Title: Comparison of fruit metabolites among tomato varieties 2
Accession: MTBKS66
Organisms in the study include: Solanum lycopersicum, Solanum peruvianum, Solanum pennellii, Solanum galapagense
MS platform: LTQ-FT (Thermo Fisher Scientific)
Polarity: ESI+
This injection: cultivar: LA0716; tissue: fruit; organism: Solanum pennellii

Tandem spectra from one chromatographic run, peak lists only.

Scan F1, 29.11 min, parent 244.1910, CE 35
226.187; 999

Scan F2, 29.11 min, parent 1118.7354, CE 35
499.544; 999
339.318; 541
378.442; 324
810.488; 203

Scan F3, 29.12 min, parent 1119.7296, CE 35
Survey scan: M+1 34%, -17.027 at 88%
765.535; 999
971.964; 951
638.586; 949
1059.579; 713
957.219; 576
714.195; 332
956.527; 231
1101.441; 231
1065.348; 227
921.117; 138

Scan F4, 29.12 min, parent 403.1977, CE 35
385.391; 999
380.390; 959
269.252; 768
185.044; 753
316.956; 596
316.176; 524
394.379; 479
372.369; 429
375.392; 378
367.085; 344
184.148; 277
196.899; 273
362.039; 222
378.071; 215
204.998; 215
151.028; 205
332.890; 167
238.829; 141
285.015; 103

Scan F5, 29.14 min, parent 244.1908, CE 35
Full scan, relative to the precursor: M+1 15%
226.212; 999

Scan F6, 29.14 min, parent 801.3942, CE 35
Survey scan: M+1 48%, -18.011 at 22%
783.026; 999
727.946; 904
755.058; 492
715.662; 476
639.401; 457
543.803; 447
486.871; 406
553.950; 405
537.078; 403
791.879; 312
757.212; 311
629.436; 292
627.516; 235
552.533; 218
490.233; 205
455.186; 195
755.710; 195
555.066; 192
787.846; 184
713.768; 156
589.380; 153
685.556; 140
651.377; 138
564.326; 134
283.338; 129
379.264; 119
318.331; 102
621.342; 80

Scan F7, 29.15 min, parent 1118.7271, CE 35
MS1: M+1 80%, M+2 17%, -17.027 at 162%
892.459; 999
680.985; 286
763.043; 248
509.385; 216
1062.401; 180

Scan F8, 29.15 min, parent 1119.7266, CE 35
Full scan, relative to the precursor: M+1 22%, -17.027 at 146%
1103.093; 999
1101.172; 239
1042.157; 199
1059.170; 151
1097.388; 99
963.513; 83
858.103; 80

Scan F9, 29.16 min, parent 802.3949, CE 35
661.571; 999
680.585; 906
743.886; 670
754.820; 622
727.486; 557
567.622; 426
733.996; 414
768.692; 405
749.432; 394
736.895; 361
689.369; 355
742.179; 297
788.865; 230
783.162; 226
710.444; 225
386.245; 224
730.467; 220
783.923; 212
640.050; 211
622.234; 205
756.359; 181
785.591; 155
721.328; 154
770.116; 154
501.574; 148
591.270; 142
630.209; 141
726.222; 135
668.381; 129
438.864; 107
604.615; 107
766.084; 97
775.060; 97
784.634; 96
746.069; 91
778.465; 84

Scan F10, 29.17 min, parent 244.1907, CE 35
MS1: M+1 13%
226.203; 999

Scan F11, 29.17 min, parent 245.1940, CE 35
227.185; 999
216.095; 75

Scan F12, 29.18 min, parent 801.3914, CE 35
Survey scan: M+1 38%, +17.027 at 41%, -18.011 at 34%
783.331; 999
736.402; 781
405.490; 518
639.324; 491
757.208; 490
577.573; 432
788.145; 412
626.474; 381
654.511; 354
764.967; 341
710.232; 317
557.270; 300
489.043; 293
749.516; 286
715.381; 281
768.665; 279
269.339; 269
692.827; 251
723.782; 236
615.315; 229
755.096; 200
611.962; 194
680.369; 175
521.585; 170
474.978; 169
590.770; 132
705.028; 132
633.254; 123
640.703; 113
492.395; 99
651.256; 93
375.108; 92
608.995; 92
505.421; 80
454.447; 70

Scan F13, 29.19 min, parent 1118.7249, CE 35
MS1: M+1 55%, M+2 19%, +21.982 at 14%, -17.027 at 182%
938.430; 999
875.423; 720
889.336; 669
827.477; 590

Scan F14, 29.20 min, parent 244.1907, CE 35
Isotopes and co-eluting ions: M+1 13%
226.148; 999

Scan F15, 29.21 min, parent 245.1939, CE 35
227.186; 999

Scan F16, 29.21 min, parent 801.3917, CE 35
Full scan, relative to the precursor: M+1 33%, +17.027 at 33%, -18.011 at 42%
736.243; 999
783.304; 960
757.446; 695
739.595; 662
450.075; 579
577.699; 536
657.791; 490
558.635; 419
657.080; 400
638.328; 376
687.582; 367
639.710; 351
393.054; 325
627.082; 313
421.018; 273
786.754; 257
651.814; 256
623.410; 245
482.972; 244
763.162; 202
741.456; 193
714.044; 191
477.324; 170
730.085; 142
276.884; 138
710.536; 121
709.714; 118
673.169; 112
315.829; 102
670.857; 95
595.155; 66
744.263; 66
518.358; 66

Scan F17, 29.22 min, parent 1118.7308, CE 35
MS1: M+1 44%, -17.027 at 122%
987.502; 999
1100.517; 949
955.877; 610
1032.422; 294
1011.596; 271
648.642; 247
1074.680; 245
772.304; 190
837.754; 147
876.590; 112
791.353; 95
956.817; 77

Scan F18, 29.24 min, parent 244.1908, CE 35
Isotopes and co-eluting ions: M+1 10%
226.149; 999

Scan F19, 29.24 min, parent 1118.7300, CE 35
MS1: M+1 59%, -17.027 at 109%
794.348; 999
1032.827; 562
858.285; 468
380.450; 443
827.114; 340
720.245; 337
1100.241; 184
476.382; 136

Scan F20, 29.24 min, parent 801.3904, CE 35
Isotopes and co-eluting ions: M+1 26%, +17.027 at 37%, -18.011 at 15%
783.247; 999
554.369; 298
553.345; 288
704.926; 234
727.890; 210
770.039; 208
663.407; 199
639.128; 195
736.721; 162
711.437; 161
753.760; 160
786.616; 158
578.297; 151
575.219; 139
557.854; 110
325.029; 105
293.329; 104
709.016; 103
435.418; 102
670.138; 100
671.427; 95
640.325; 82
449.341; 74
508.160; 72
664.178; 67
654.461; 62
476.721; 57
742.513; 53
477.355; 49
621.197; 47
602.434; 46
584.750; 42

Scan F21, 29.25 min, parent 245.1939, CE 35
227.253; 999
216.105; 338
204.093; 140
170.039; 91
203.092; 85
198.952; 68
217.143; 59
200.990; 57
202.132; 54
181.041; 41

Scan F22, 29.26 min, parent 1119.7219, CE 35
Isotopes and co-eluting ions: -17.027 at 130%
955.230; 999
810.497; 705
938.522; 551
927.481; 517
710.635; 345
1032.636; 314
608.178; 251
957.790; 207
1101.481; 85

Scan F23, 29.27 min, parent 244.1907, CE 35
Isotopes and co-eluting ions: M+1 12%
226.133; 999

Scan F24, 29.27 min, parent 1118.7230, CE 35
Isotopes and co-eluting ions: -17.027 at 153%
1075.182; 999
1056.042; 578
1026.509; 366
682.305; 142

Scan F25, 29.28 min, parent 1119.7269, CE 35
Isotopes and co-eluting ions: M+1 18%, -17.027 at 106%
809.527; 999
939.568; 265
946.581; 93

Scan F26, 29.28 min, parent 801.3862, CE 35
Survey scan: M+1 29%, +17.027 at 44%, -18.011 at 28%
679.772; 999
792.674; 949
786.832; 906
567.155; 903
719.753; 862
783.230; 710
756.794; 682
500.480; 659
628.979; 630
671.363; 605
737.217; 583
660.666; 543
784.509; 501
751.730; 475
785.791; 474
747.277; 443
558.956; 394
335.374; 347
741.135; 307
759.024; 299
779.197; 284
632.364; 277
577.179; 250
639.026; 237
732.990; 195
620.788; 166
615.268; 159
778.265; 159
493.420; 148
638.354; 109
287.323; 101
787.732; 93
744.962; 93
765.617; 86
757.519; 68

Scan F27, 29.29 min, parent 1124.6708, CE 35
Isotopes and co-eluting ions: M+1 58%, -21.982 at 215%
1066.605; 999
1065.750; 544
1106.624; 262
1105.785; 119
995.558; 76
994.567; 48
1096.710; 48
1038.610; 42

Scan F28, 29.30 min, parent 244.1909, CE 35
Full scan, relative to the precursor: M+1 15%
226.148; 999

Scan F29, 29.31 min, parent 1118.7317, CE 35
938.444; 999
935.520; 707
1100.735; 674
733.058; 465
828.222; 410
814.682; 324
821.564; 320
609.325; 267
799.664; 266
1061.287; 196

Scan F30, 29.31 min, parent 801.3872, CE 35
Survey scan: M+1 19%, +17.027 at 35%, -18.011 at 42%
769.586; 999
423.231; 726
553.347; 692
615.076; 635
783.748; 596
613.291; 595
558.114; 545
519.004; 493
356.213; 485
724.989; 447
671.470; 429
575.448; 420
305.070; 412
616.493; 349
555.080; 342
759.191; 310
628.099; 293
757.570; 261
681.218; 254
460.467; 246
648.329; 220
331.161; 217
493.139; 215
658.910; 194
569.439; 160
413.403; 156
574.189; 147
546.731; 147
637.400; 104
736.145; 104
477.144; 86
738.131; 86
440.152; 69

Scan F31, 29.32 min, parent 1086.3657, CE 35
713.982; 999
778.160; 966
1029.344; 599
710.288; 577
1044.832; 414
937.085; 413
769.315; 371
948.222; 357
535.002; 320
766.833; 315
767.693; 247
597.045; 200
1030.231; 187
582.880; 185
770.077; 175
759.182; 175
653.942; 175
661.836; 160
943.574; 154
923.936; 152
1024.771; 152
834.498; 148
548.357; 143
711.212; 139
779.792; 139
874.393; 137
907.246; 128
852.227; 112
705.438; 111
701.587; 108
997.139; 105
1046.972; 104
1031.411; 96
781.302; 96
850.940; 95
1058.488; 95

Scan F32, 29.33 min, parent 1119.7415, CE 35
924.450; 999
429.198; 302
957.321; 276

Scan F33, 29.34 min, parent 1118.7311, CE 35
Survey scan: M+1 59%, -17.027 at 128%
1101.605; 999
810.768; 873
653.379; 744
957.381; 647
618.190; 606
1083.998; 503
835.219; 413
903.830; 181

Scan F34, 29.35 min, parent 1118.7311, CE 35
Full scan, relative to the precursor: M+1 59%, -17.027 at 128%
1006.158; 999
834.961; 992
1061.854; 905
1005.061; 821
912.834; 810
1100.798; 551
973.986; 489
620.498; 429
902.740; 416
796.897; 305
989.733; 147

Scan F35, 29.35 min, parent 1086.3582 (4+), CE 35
1405.007; 999
1566.778; 886
1044.863; 359
777.897; 339
713.976; 267
1209.582; 241
1393.921; 207
766.973; 182
1566.125; 150
548.674; 146
1264.374; 130
948.122; 130
778.507; 124
710.328; 117
983.400; 110
1029.228; 108
1228.856; 100
767.666; 98
1405.898; 92
1458.196; 92
1030.027; 82
1426.755; 78
605.317; 77
596.279; 75
1036.043; 72
1558.370; 65
769.064; 63
1329.194; 57
654.357; 57
597.305; 56
1159.832; 52
923.759; 50
936.892; 49
1210.669; 48
907.862; 47
1167.304; 46

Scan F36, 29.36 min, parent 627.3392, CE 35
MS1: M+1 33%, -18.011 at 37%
609.286; 999
610.418; 182
414.330; 161
415.334; 156
536.545; 133
595.278; 126
603.230; 118
472.483; 113
455.717; 92
591.194; 87
190.160; 70
465.236; 55
613.923; 52
478.329; 48
445.299; 45
423.218; 43
345.206; 41

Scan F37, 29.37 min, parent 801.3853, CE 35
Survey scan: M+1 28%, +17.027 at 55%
493.089; 999
331.256; 515
733.934; 260
736.338; 199
609.204; 126
763.595; 124
651.356; 106
535.115; 94
671.416; 79
751.303; 71
625.511; 70
770.595; 66
316.217; 56
603.707; 56
769.205; 49
431.201; 48
697.669; 47
665.344; 43
787.969; 42
681.442; 42

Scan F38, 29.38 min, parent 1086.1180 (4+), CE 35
1567.139; 999
1405.103; 950
1044.920; 505
1405.723; 414
767.169; 378
714.110; 310
1209.612; 284
1394.405; 234
778.618; 229
777.829; 207
1029.757; 201
1458.373; 182
1229.124; 151
605.248; 140
769.468; 137
1210.549; 122
1361.428; 122
605.959; 116
1566.124; 104
948.109; 90
1136.385; 89
710.355; 83
1030.549; 81
1406.427; 70
983.477; 69
1045.725; 68
1532.865; 67
1337.806; 64
548.782; 62
1462.002; 60
937.122; 58
1264.360; 57
591.516; 55
592.238; 55
770.388; 55
757.919; 53

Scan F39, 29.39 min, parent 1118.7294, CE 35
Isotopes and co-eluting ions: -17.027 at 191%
1100.450; 999
1005.397; 762
1012.690; 727
1031.822; 510
946.842; 477
1058.252; 420
892.271; 402
1006.776; 337
556.374; 325
511.304; 311
432.445; 228
525.226; 183

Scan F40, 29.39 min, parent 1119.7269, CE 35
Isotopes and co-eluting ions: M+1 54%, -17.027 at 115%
1103.176; 999
955.886; 805
1083.277; 745
938.406; 635
925.541; 518
985.207; 362
965.261; 286
957.500; 195
379.029; 184
